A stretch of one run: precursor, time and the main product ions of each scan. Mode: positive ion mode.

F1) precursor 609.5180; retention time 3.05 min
59.062 / 197, 278.206 / 63, 415.210 / 218, 489.319 / 175, 549.337 / 97, 574.460 / 140, 592.446 / 99, 592.469 / 201, 592.510 / 85, 609.517 / 999

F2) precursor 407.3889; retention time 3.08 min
100.116 / 147, 155.011 / 137, 195.032 / 154, 249.170 / 116, 267.179 / 240, 372.297 / 141, 389.351 / 470, 389.382 / 217, 390.109 / 217, 407.384 / 999

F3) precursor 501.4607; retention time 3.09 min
59.061 / 648, 116.107 / 320, 369.340 / 999

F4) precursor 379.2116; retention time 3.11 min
149.021 / 212, 196.943 / 155, 214.953 / 999, 217.016 / 251, 249.076 / 195, 257.969 / 91, 258.977 / 112, 280.095 / 312, 318.988 / 378, 319.197 / 85

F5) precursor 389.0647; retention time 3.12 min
116.968 / 277, 134.978 / 50, 195.036 / 999, 371.054 / 213, 389.065 / 61

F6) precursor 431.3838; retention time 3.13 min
116.968 / 195, 134.977 / 37, 173.131 / 34, 191.139 / 26, 195.035 / 767, 228.196 / 56, 237.083 / 999, 244.191 / 90, 413.244 / 40, 413.341 / 27

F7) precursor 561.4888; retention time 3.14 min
195.037 / 41, 279.237 / 21, 377.195 / 12, 457.332 / 21, 499.353 / 11, 501.331 / 12, 525.449 / 28, 525.480 / 23, 543.470 / 83, 561.483 / 999

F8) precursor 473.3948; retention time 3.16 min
59.062 / 65, 88.076 / 999, 116.971 / 140, 195.036 / 522, 201.046 / 64, 237.084 / 172, 244.190 / 202, 279.089 / 287, 279.102 / 141, 353.029 / 85

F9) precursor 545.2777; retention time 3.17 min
165.028 / 64, 183.043 / 203, 229.005 / 318, 240.097 / 24, 243.146 / 25, 272.057 / 84, 321.230 / 28, 379.110 / 186, 435.167 / 999, 545.271 / 169

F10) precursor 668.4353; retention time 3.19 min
59.064 / 95, 100.114 / 43, 195.037 / 38, 541.450 / 36, 608.321 / 38, 608.409 / 147, 608.443 / 38, 633.507 / 141, 651.340 / 109, 668.436 / 999

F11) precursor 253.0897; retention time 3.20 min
59.063 / 419, 88.938 / 36, 114.952 / 30, 116.968 / 817, 134.979 / 68, 152.991 / 25, 195.037 / 999, 253.090 / 96

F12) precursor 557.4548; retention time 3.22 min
195.034 / 134, 356.062 / 133, 357.063 / 81, 358.070 / 133, 372.107 / 127, 372.217 / 71, 373.096 / 155, 374.096 / 127, 539.446 / 89, 557.448 / 999

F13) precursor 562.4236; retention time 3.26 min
104.107 / 49, 217.016 / 585, 218.021 / 159, 368.283 / 61, 502.282 / 22, 520.297 / 19, 544.501 / 19, 545.407 / 19, 560.642 / 21, 562.422 / 999

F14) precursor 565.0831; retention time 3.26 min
116.971 / 36, 195.036 / 338, 268.948 / 39, 310.994 / 27, 329.010 / 96, 343.238 / 32, 371.054 / 999, 486.968 / 54, 505.290 / 39, 547.447 / 52

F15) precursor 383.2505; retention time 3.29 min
309.212 / 21, 323.226 / 999, 324.228 / 23, 341.235 / 117, 383.249 / 203

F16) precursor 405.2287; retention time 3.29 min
59.063 / 30, 107.087 / 27, 121.098 / 21, 151.147 / 24, 181.186 / 35, 195.032 / 99, 323.231 / 208, 345.217 / 120, 370.302 / 37, 405.230 / 999

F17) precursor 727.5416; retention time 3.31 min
309.211 / 171, 323.224 / 136, 341.236 / 21, 383.250 / 103, 443.268 / 215, 607.494 / 191, 667.518 / 999, 727.540 / 84

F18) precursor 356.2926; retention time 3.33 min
249.177 / 43, 339.326 / 19, 339.353 / 37, 356.293 / 999

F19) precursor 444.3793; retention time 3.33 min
59.063 / 999, 100.113 / 22, 309.223 / 25, 310.217 / 34, 323.230 / 41, 324.231 / 137, 384.256 / 27, 444.380 / 982

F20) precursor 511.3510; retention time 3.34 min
59.061 / 75, 59.066 / 147, 116.967 / 97, 195.037 / 63, 214.955 / 66, 217.023 / 132, 390.955 / 251, 390.989 / 207, 450.987 / 95, 511.348 / 999

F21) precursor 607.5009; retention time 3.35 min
59.063 / 83, 195.037 / 75, 217.014 / 80, 323.225 / 765, 341.230 / 161, 487.239 / 82, 547.225 / 80, 547.250 / 67, 547.313 / 67, 607.496 / 999

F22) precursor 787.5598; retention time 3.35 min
184.071 / 196, 195.037 / 195, 401.196 / 226, 443.260 / 887, 443.339 / 215, 593.472 / 999, 667.507 / 495, 727.447 / 245, 727.487 / 238, 787.555 / 968

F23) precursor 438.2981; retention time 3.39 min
113.000 / 135, 169.026 / 769, 239.147 / 71, 421.272 / 999, 421.352 / 20, 421.364 / 28, 438.299 / 145

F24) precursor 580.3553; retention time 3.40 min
116.968 / 101, 195.036 / 999, 580.355 / 143

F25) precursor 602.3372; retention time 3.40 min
178.121 / 53, 217.017 / 615, 221.175 / 358, 222.190 / 63, 248.169 / 55, 250.180 / 384, 266.172 / 128, 362.304 / 127, 408.309 / 562, 602.346 / 999

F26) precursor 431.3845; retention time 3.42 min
59.061 / 28, 116.967 / 242, 134.980 / 44, 161.036 / 37, 161.135 / 33, 195.035 / 733, 237.082 / 999, 244.189 / 33, 413.350 / 42, 414.322 / 28

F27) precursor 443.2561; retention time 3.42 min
309.212 / 104, 318.918 / 17, 323.227 / 176, 339.001 / 85, 341.234 / 24, 341.256 / 20, 383.006 / 14, 383.232 / 28, 383.254 / 21, 443.255 / 999

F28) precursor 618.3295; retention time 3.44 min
184.068 / 28, 195.043 / 64, 337.245 / 19, 338.222 / 56, 423.187 / 31, 565.494 / 24, 601.364 / 37, 601.495 / 12, 601.549 / 50, 618.334 / 999

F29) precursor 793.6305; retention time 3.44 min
195.037 / 24, 362.312 / 33, 408.295 / 21, 411.054 / 28, 599.463 / 999, 599.503 / 28, 749.408 / 38

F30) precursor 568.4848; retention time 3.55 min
279.235 / 254, 415.356 / 73, 473.434 / 70, 479.427 / 87, 487.448 / 105, 497.433 / 328, 515.439 / 339, 533.458 / 999, 551.457 / 425, 568.484 / 547

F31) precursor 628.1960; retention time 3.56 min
223.063 / 220, 266.999 / 210, 281.050 / 213, 297.081 / 97, 341.017 / 156, 355.069 / 966, 371.100 / 999, 429.089 / 127, 445.120 / 399, 628.201 / 409

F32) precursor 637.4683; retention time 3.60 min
59.063 / 99, 133.087 / 67, 177.115 / 54, 443.342 / 63, 579.421 / 42, 581.232 / 154, 601.414 / 35, 619.413 / 42, 628.950 / 150, 637.469 / 999

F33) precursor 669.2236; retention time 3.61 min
59.062 / 256, 195.034 / 69, 441.983 / 132, 475.381 / 95, 548.962 / 90, 555.751 / 51, 597.369 / 53, 618.015 / 166, 636.013 / 83, 669.221 / 999

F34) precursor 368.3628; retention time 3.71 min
59.063 / 999, 149.021 / 97, 221.098 / 54, 229.911 / 38, 279.948 / 30, 333.208 / 42, 333.279 / 112, 351.226 / 29, 351.255 / 57, 368.359 / 338

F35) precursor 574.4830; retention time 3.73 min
277.217 / 170, 279.233 / 198, 373.307 / 45, 455.352 / 42, 473.358 / 48, 487.376 / 40, 521.431 / 33, 539.445 / 113, 557.455 / 999, 574.477 / 738

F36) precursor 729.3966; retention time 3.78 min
59.062 / 53, 59.069 / 14, 128.957 / 5, 669.362 / 36, 729.390 / 999

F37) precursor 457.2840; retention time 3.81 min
232.983 / 261, 293.038 / 118, 314.988 / 311, 323.224 / 682, 337.240 / 155, 345.157 / 145, 396.991 / 747, 397.270 / 95, 401.226 / 563, 457.281 / 999

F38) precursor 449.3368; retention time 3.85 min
59.063 / 999, 100.112 / 35, 195.034 / 61, 280.957 / 35, 388.980 / 42, 404.971 / 34, 414.346 / 34, 417.337 / 34, 431.354 / 44, 449.338 / 680

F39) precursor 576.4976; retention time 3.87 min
279.232 / 363, 291.228 / 28, 361.303 / 27, 375.323 / 34, 411.363 / 24, 489.396 / 30, 523.449 / 73, 541.460 / 151, 559.471 / 999, 576.494 / 731

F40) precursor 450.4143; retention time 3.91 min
59.063 / 230, 89.060 / 76, 151.097 / 165, 329.304 / 91, 347.317 / 936, 397.349 / 106, 415.359 / 999, 433.155 / 87, 433.383 / 707, 450.410 / 408

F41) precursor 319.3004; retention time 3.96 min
69.072 / 410, 121.102 / 814, 125.112 / 965, 199.029 / 464, 203.180 / 469, 214.949 / 482, 240.979 / 383, 259.060 / 529, 259.086 / 397, 301.309 / 999

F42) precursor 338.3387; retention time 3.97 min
116.967 / 48, 142.119 / 55, 195.036 / 94, 256.262 / 309, 277.963 / 64, 279.104 / 39, 280.103 / 77, 321.265 / 83, 321.307 / 121, 338.341 / 999

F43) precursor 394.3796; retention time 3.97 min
59.063 / 999, 150.027 / 40, 195.123 / 80, 232.982 / 123, 293.015 / 48, 293.210 / 32, 359.300 / 30, 377.259 / 70, 377.321 / 46, 394.380 / 438

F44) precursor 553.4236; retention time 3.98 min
59.063 / 153, 359.308 / 193, 489.468 / 476, 493.367 / 161, 499.455 / 163, 500.449 / 78, 517.467 / 225, 518.480 / 119, 535.457 / 101, 553.422 / 999

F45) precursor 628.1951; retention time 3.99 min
223.065 / 229, 266.997 / 229, 281.050 / 191, 297.082 / 86, 341.019 / 190, 355.071 / 899, 371.102 / 999, 429.086 / 170, 445.120 / 297, 628.193 / 601

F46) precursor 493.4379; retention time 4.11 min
59.064 / 469, 238.998 / 428, 251.052 / 230, 252.050 / 295, 308.106 / 130, 363.172 / 164, 364.170 / 519, 420.237 / 410, 433.022 / 347, 476.297 / 999

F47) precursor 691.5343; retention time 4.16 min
104.112 / 24, 184.072 / 489, 301.079 / 25, 437.307 / 158, 437.325 / 30, 465.338 / 44, 503.374 / 26, 595.429 / 28, 674.567 / 30, 691.532 / 999

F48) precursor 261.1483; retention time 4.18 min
98.976 / 999, 99.979 / 269, 140.001 / 203, 141.005 / 269, 158.997 / 321, 159.033 / 128, 160.002 / 272, 160.035 / 205, 201.045 / 258, 220.062 / 96

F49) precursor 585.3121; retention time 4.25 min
116.968 / 82, 134.978 / 21, 195.036 / 999, 372.056 / 23, 505.370 / 32, 525.386 / 20, 567.409 / 36

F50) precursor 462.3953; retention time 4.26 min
135.079 / 125, 335.331 / 76, 341.018 / 451, 399.353 / 217, 427.360 / 72, 429.080 / 119, 444.382 / 843, 445.116 / 418, 445.368 / 316, 462.390 / 999

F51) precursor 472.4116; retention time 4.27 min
59.063 / 867, 409.377 / 77, 409.401 / 77, 413.259 / 58, 437.388 / 140, 472.410 / 999

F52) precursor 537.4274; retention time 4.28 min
59.063 / 203, 147.062 / 45, 195.035 / 301, 238.996 / 109, 282.051 / 52, 337.204 / 51, 417.162 / 127, 477.303 / 51, 520.122 / 42, 537.424 / 999

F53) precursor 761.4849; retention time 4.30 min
184.073 / 351, 185.077 / 58, 219.176 / 693, 506.107 / 78, 701.371 / 201, 701.401 / 416, 701.433 / 172, 717.375 / 102, 744.440 / 139, 761.488 / 999

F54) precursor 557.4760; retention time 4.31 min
177.161 / 137, 195.039 / 400, 373.218 / 265, 374.092 / 509, 437.428 / 838, 476.447 / 999, 486.433 / 227, 539.472 / 160, 540.392 / 798, 540.470 / 266

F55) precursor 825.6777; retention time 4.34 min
117.092 / 43, 175.133 / 73, 233.174 / 70, 291.218 / 48, 349.264 / 26, 541.393 / 999, 808.651 / 317, 825.677 / 602

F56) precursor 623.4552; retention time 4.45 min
59.064 / 95, 195.037 / 50, 343.240 / 79, 371.051 / 153, 429.285 / 52, 565.431 / 89, 606.319 / 123, 606.484 / 79, 621.451 / 36, 623.457 / 999

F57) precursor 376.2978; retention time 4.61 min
256.961 / 44, 256.977 / 77, 267.259 / 24, 267.276 / 36, 315.977 / 26, 341.302 / 290, 359.310 / 247, 372.265 / 38, 374.279 / 48, 376.298 / 999

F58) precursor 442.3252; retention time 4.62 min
104.993 / 169, 313.173 / 177, 327.287 / 84, 360.325 / 999, 369.242 / 109, 369.263 / 77, 407.249 / 54, 407.377 / 67, 425.306 / 451, 425.336 / 82

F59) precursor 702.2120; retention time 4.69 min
223.062 / 143, 266.997 / 132, 281.052 / 190, 297.087 / 87, 341.019 / 291, 355.072 / 677, 371.101 / 566, 429.089 / 438, 445.119 / 360, 702.214 / 999

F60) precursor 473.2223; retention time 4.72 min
117.010 / 20, 147.021 / 135, 147.117 / 44, 165.031 / 55, 210.992 / 36, 229.001 / 59, 305.033 / 66, 361.096 / 138, 417.159 / 999, 473.221 / 398

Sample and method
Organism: Homo sapiens
Material: fasted plasma
Method: positive mode QTOF
Clinical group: healthy control
Title: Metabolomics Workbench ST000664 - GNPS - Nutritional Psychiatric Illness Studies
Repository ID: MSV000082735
